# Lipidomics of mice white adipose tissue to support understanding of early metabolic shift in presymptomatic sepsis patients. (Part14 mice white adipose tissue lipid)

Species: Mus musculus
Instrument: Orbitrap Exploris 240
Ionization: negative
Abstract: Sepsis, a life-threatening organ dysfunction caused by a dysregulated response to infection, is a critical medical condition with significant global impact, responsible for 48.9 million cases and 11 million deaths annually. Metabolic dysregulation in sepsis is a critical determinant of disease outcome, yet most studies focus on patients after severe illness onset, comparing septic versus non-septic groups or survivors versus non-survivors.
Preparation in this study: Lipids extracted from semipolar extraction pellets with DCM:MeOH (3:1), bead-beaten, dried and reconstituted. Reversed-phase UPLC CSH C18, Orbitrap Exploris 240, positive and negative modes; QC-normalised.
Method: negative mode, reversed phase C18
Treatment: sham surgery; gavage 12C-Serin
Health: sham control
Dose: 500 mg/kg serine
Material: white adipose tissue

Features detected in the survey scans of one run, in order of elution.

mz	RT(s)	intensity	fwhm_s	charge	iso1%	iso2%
416.074	184	2.1e6	5	1	16	96
206.973	184	1.7e6	14	-	-	-
299.026	184	1.6e6	5	-	-	-
431.032	184	1.3e6	5	1	37	28
426.103	184	8.6e5	4	1	19	66
420.068	184	6.5e5	5	1	22	-
421.226	184	6.3e5	5	-	-	-
374.132	184	4.5e5	4	-	-	-
282.995	184	4.5e5	5	-	-	-
594.395	184	4.5e5	3	1	61	-
384.161	184	3.5e5	6	-	-	-
440.155	184	3.3e5	3	-	-	-
255.233	184	3.2e5	4	-	-	-
219.845	184	3.1e5	7	-	-	-
867.120	184	3.1e5	3	-	-	-
436.132	184	2.9e5	3	-	-	-
868.122	184	2.8e5	3	1	68	-
219.892	184	2.8e5	5	-	-	-
476.085	184	2.7e5	3	-	-	-
215.868	185	2.9e5	6	-	-	-
443.069	185	2.7e5	4	-	-	-
523.061	185	5.6e5	5	1	37	31
659.026	185	4.3e5	3	1	49	32
734.019	187	2.9e6	3	1	62	110
738.013	187	1.4e6	3	-	-	-
1272.225	187	4.2e5	3	1	124	-
1310.201	187	3.5e5	3	1	76	-
848.058	187	3.1e5	3	1	76	106
631.078	187	1.0e6	8	-	-	-
670.028	187	7.8e5	3	-	-	-
711.067	187	7.4e5	2	1	48	37
651.101	187	7.2e5	2	-	-	-
729.995	187	6.8e5	3	1	58	71
709.097	187	6.2e5	3	1	68	-
571.112	187	5.7e5	3	1	54	66
859.112	187	5.1e5	3	-	-	-
880.012	187	4.5e5	3	1	66	-
672.026	187	4.4e5	2	-	-	-
680.057	187	4.2e5	3	-	-	-
719.966	187	3.3e5	2	-	-	-
